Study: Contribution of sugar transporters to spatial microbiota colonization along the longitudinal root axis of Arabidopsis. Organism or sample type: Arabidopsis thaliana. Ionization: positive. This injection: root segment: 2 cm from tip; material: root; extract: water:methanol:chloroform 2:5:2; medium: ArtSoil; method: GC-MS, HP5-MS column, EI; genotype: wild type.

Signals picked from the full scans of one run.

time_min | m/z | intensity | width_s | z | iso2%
14.35 | 272.122 | 2.9e3 | 2 | - | -
14.35 | 229.107 | 2.9e3 | 1 | - | -
14.35 | 254.086 | 2.8e3 | 1 | - | -
14.35 | 113.044 | 2.8e3 | 2 | - | -
14.35 | 562.220 | 2.5e3 | 2 | - | -
14.35 | 233.104 | 2.5e3 | 2 | - | -
14.36 | 129.039 | 1.4e4 | 3 | - | -
14.36 | 117.039 | 9.9e3 | 2 | - | -
14.36 | 133.050 | 7.7e3 | 2 | - | -
14.36 | 231.099 | 5.4e3 | 2 | - | -
14.36 | 257.106 | 4.4e3 | 2 | - | -
14.36 | 435.194 | 3.9e3 | 1 | - | -
14.36 | 170.076 | 3.4e3 | 2 | - | -
14.36 | 155.056 | 3.1e3 | 1 | - | -
14.36 | 101.039 | 3.1e3 | 5 | - | -
14.36 | 259.119 | 2.8e3 | 1 | - | -
14.36 | 126.020 | 2.6e3 | 16 | - | -
14.36 | 179.091 | 3.5e3 | 3 | - | -
14.37 | 157.067 | 1.4e4 | 2 | - | -
14.37 | 157.035 | 1.9e4 | 2 | - | -
14.37 | 316.109 | 1.5e4 | 2 | - | -
14.37 | 245.107 | 7.4e3 | 3 | - | -
14.38 | 246.111 | 2.8e3 | 1 | - | -
14.40 | 201.102 | 3.2e3 | 1 | - | -
14.40 | 364.185 | 1.1e4 | 2 | 1 | 16
14.41 | 277.151 | 9.4e3 | 2 | 1 | 17
14.41 | 133.061 | 5.8e3 | 1 | - | -
14.41 | 173.090 | 5.0e3 | 1 | - | -
14.41 | 172.100 | 3.8e3 | 2 | - | -
14.41 | 231.108 | 2.5e3 | 2 | - | -
14.41 | 190.085 | 2.5e3 | 2 | - | -
14.46 | 345.144 | 3.8e3 | 1 | - | -
14.46 | 299.245 | 2.6e3 | 2 | - | -
14.46 | 292.139 | 2.2e4 | 2 | 1 | 14
14.46 | 247.120 | 1.8e4 | 2 | 1 | 10
14.46 | 117.041 | 1.6e4 | 2 | 1 | 11
14.46 | 305.147 | 1.5e4 | 2 | 1 | -
14.46 | 365.170 | 6.2e3 | 2 | 1 | -
14.46 | 206.111 | 5.9e3 | 2 | - | -
14.46 | 169.071 | 3.8e3 | 2 | - | -
14.46 | 301.135 | 3.2e3 | 2 | - | -
14.46 | 207.106 | 2.6e3 | 1 | - | -
14.46 | 163.064 | 2.5e3 | 2 | - | -
14.46 | 157.070 | 1.9e4 | 2 | - | -
14.46 | 319.161 | 1.4e4 | 2 | 1 | 17
14.46 | 220.102 | 8.8e3 | 2 | - | -
14.46 | 229.109 | 5.5e3 | 2 | - | -
14.46 | 435.188 | 5.2e3 | 2 | 1 | 23
14.46 | 221.095 | 5.1e3 | 2 | 1 | 15
14.46 | 375.161 | 4.3e3 | 1 | - | -
14.46 | 113.031 | 2.6e3 | 2 | - | -
14.47 | 204.102 | 1.2e4 | 2 | - | -
14.47 | 191.094 | 9.9e3 | 2 | - | -
14.47 | 89.043 | 8.7e3 | 3 | 1 | -
14.47 | 143.057 | 6.8e3 | 3 | - | -
14.47 | 102.043 | 5.1e3 | 1 | - | -
14.47 | 231.106 | 4.4e3 | 2 | - | -
14.47 | 361.143 | 4.4e3 | 2 | 1 | 18
14.47 | 230.114 | 3.7e3 | 2 | - | -
14.47 | 271.089 | 3.0e3 | 2 | - | -
14.47 | 151.046 | 2.6e3 | 3 | - | -
14.47 | 100.057 | 2.3e4 | 2 | - | -
14.47 | 146.084 | 2.3e4 | 2 | - | -
14.47 | 131.042 | 2.1e4 | 2 | - | -
14.47 | 171.081 | 1.9e4 | 2 | - | -
14.47 | 130.054 | 1.8e4 | 2 | - | -
14.47 | 356.157 | 1.7e4 | 2 | - | -
14.47 | 330.153 | 1.6e4 | 2 | - | -
14.47 | 173.071 | 1.6e4 | 1 | - | -
14.47 | 258.113 | 1.4e4 | 2 | - | -
14.47 | 133.047 | 1.4e4 | 2 | - | -
14.47 | 317.137 | 1.3e4 | 2 | - | -
14.47 | 190.093 | 1.2e4 | 2 | - | -
14.47 | 172.091 | 1.2e4 | 1 | - | -
14.47 | 174.074 | 1.2e4 | 2 | - | -
14.47 | 260.120 | 1.1e4 | 2 | - | -
14.47 | 132.038 | 1.1e4 | 2 | - | -
14.47 | 99.040 | 9.7e3 | 2 | - | -
14.47 | 262.132 | 9.4e3 | 2 | - | -
14.47 | 202.093 | 8.7e3 | 1 | - | -
14.47 | 72.040 | 8.1e3 | 2 | - | -
14.47 | 315.129 | 7.9e3 | 2 | - | -
14.47 | 246.110 | 7.2e3 | 2 | - | -
14.47 | 101.050 | 6.7e3 | 2 | - | -
14.47 | 374.168 | 6.5e3 | 2 | - | -
14.47 | 71.991 | 5.0e3 | 2 | - | -
14.47 | 242.092 | 5.0e3 | 1 | - | -
14.47 | 257.108 | 4.9e3 | 2 | - | -
14.47 | 203.093 | 4.9e3 | 2 | - | -
14.47 | 200.072 | 4.6e3 | 2 | - | -
14.47 | 215.099 | 4.5e3 | 2 | - | -
14.47 | 150.055 | 4.5e3 | 2 | - | -
14.47 | 288.139 | 4.3e3 | 2 | - | -
14.47 | 127.029 | 4.0e3 | 12 | - | -
14.47 | 86.043 | 3.9e3 | 2 | - | -
14.47 | 175.065 | 3.8e3 | 2 | - | -
14.47 | 285.102 | 3.3e3 | 2 | - | -
14.47 | 314.123 | 3.1e3 | 2 | - | -
14.47 | 69.977 | 2.8e3 | 2 | - | -
14.47 | 216.095 | 2.8e3 | 2 | - | -
